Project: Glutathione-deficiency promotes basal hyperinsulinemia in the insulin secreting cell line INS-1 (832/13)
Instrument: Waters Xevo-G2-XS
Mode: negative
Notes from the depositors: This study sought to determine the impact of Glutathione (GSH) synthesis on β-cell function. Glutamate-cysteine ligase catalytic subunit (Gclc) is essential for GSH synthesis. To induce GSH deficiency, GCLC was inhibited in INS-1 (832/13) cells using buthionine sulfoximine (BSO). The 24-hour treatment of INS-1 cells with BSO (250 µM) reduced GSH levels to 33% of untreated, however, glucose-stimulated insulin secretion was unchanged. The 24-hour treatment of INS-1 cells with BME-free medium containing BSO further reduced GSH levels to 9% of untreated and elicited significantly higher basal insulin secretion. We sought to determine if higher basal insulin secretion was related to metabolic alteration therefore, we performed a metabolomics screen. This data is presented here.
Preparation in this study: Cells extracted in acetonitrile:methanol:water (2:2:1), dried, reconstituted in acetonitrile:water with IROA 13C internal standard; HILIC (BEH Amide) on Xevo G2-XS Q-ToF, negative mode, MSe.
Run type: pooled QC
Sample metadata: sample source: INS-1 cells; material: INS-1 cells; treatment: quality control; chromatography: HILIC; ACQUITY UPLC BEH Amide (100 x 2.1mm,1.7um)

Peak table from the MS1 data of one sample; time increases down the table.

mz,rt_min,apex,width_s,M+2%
196.993,9.55,5.3e4,62,-
294.884,9.55,1.0e4,53,-
156.943,9.55,5.6e3,64,-
154.946,9.55,8.8e4,62,-
292.890,9.56,4.8e4,42,-
233.923,9.56,1.3e4,51,-
310.901,9.56,8.6e3,45,-
336.898,9.56,8.3e3,49,-
274.879,9.57,1.4e4,19,-
352.858,9.57,5.8e3,38,-
274.883,9.57,1.5e4,3,-
214.913,9.57,8.2e3,41,-
293.891,9.58,8.7e3,44,-
370.868,9.58,1.2e4,34,-
221.031,9.58,6.2e3,15,-
286.910,9.61,1.2e4,15,41
210.931,9.61,5.8e3,65,-
232.925,9.62,8.1e4,3,-
208.934,9.62,1.4e4,62,-
274.879,9.65,9.4e3,5,-
232.925,9.69,4.7e4,6,-
469.283,9.70,2.9e4,10,8
325.513,9.70,1.7e4,7,-
341.199,9.70,1.6e4,11,4
421.226,9.70,1.2e4,12,-
265.146,9.70,1.1e4,8,-
337.204,9.71,7.8e4,9,-
293.179,9.71,3.7e4,10,-
297.152,9.71,1.6e4,15,7
513.310,9.71,1.6e4,10,10
307.195,9.71,8.3e3,9,-
473.282,9.71,5.5e3,11,-
381.231,9.72,7.4e4,10,-
327.183,9.72,5.0e4,10,2
425.258,9.72,4.8e4,10,7
312.171,9.72,1.8e4,12,-
417.209,9.72,5.8e3,10,-
557.335,9.72,7.4e3,11,11
183.012,9.73,1.2e4,8,-
269.249,9.75,9.5e3,8,-
281.247,9.77,7.5e4,15,-
269.246,9.79,9.0e3,2,-
248.973,9.89,6.2e4,41,-
282.251,9.93,6.7e3,6,-
212.339,10.00,8.0e3,16,-
281.250,10.00,3.3e4,3,-
212.223,10.01,3.2e4,37,-
198.991,10.07,8.1e3,23,-
78.962,10.07,7.0e3,22,-
242.101,10.07,6.3e3,11,-
140.998,10.07,5.7e3,33,-
95.978,10.08,1.9e4,34,-
96.976,10.08,1.5e4,26,-
78.964,10.08,6.2e3,3,-
221.031,10.08,2.6e4,11,-
77.969,10.08,7.9e3,27,-
156.944,10.09,9.9e3,26,-
155.946,10.09,1.3e4,30,-
256.962,10.10,2.4e4,6,-
173.956,10.10,1.5e4,15,-
174.954,10.10,1.2e4,20,-
232.925,10.12,3.4e4,13,-
92.963,10.12,8.2e3,41,-
269.249,10.19,8.1e3,9,-
337.208,10.20,5.8e3,3,-
254.983,10.20,7.4e3,43,-
221.028,10.22,1.6e4,1,-
282.251,10.23,7.8e3,21,-
221.031,10.24,1.4e4,30,-
237.090,10.29,7.3e4,58,-
238.094,10.34,6.7e3,30,-
337.208,10.35,6.9e3,3,-
337.204,10.41,7.2e3,53,-
232.925,10.42,1.9e4,26,-
327.182,10.45,1.0e4,36,-
265.146,10.45,1.2e4,31,-
265.149,10.55,1.1e4,5,-
197.997,10.59,6.2e3,4,-
269.249,10.60,5.8e3,5,-
135.944,10.62,9.5e3,84,-
221.028,10.64,8.5e3,4,-
221.028,10.70,8.5e3,2,-
269.246,10.74,5.9e3,3,-
221.031,10.81,8.1e3,4,-
269.249,10.81,6.3e3,3,-
265.149,10.81,1.0e4,2,-
221.028,10.82,7.8e3,14,-
337.204,10.92,6.4e3,26,-
282.251,10.95,6.6e3,82,-
265.146,10.95,1.3e4,58,-
269.246,10.97,6.4e3,10,-
269.249,11.00,6.2e3,5,-
256.962,11.02,1.0e4,15,-
232.925,11.12,2.2e4,5,-
232.922,11.14,1.8e4,6,-
269.249,11.14,6.2e3,15,-
232.922,11.20,2.2e4,3,-
269.246,11.22,5.9e3,6,-
256.962,11.36,1.3e4,19,-
221.028,11.36,6.0e3,8,-
256.958,11.40,1.3e4,3,-
337.202,11.40,5.6e3,27,-
269.249,11.41,5.9e3,7,-
256.962,11.44,1.4e4,2,-
135.942,11.48,6.0e3,3,-
232.925,11.50,3.3e4,3,-
269.249,11.50,5.6e3,2,-
269.246,11.55,6.3e3,7,-
221.031,11.57,5.9e3,4,-
256.958,11.58,1.8e4,3,-
221.031,11.68,6.0e3,3,-
221.028,11.68,6.4e3,14,-
256.958,11.72,2.0e4,5,-
233.926,11.74,5.5e3,2,-
221.031,11.74,6.2e3,5,-
232.925,11.76,4.3e4,2,-
269.246,11.77,5.7e3,3,-
256.962,11.79,2.2e4,3,-
269.249,11.79,6.2e3,8,-
232.922,11.82,4.8e4,4,-
221.028,11.82,6.2e3,2,-
282.251,11.87,6.4e3,8,-
221.031,11.90,6.8e3,5,-
269.246,11.91,5.7e3,4,-
221.028,11.93,6.2e3,3,-
269.249,11.96,6.3e3,5,-
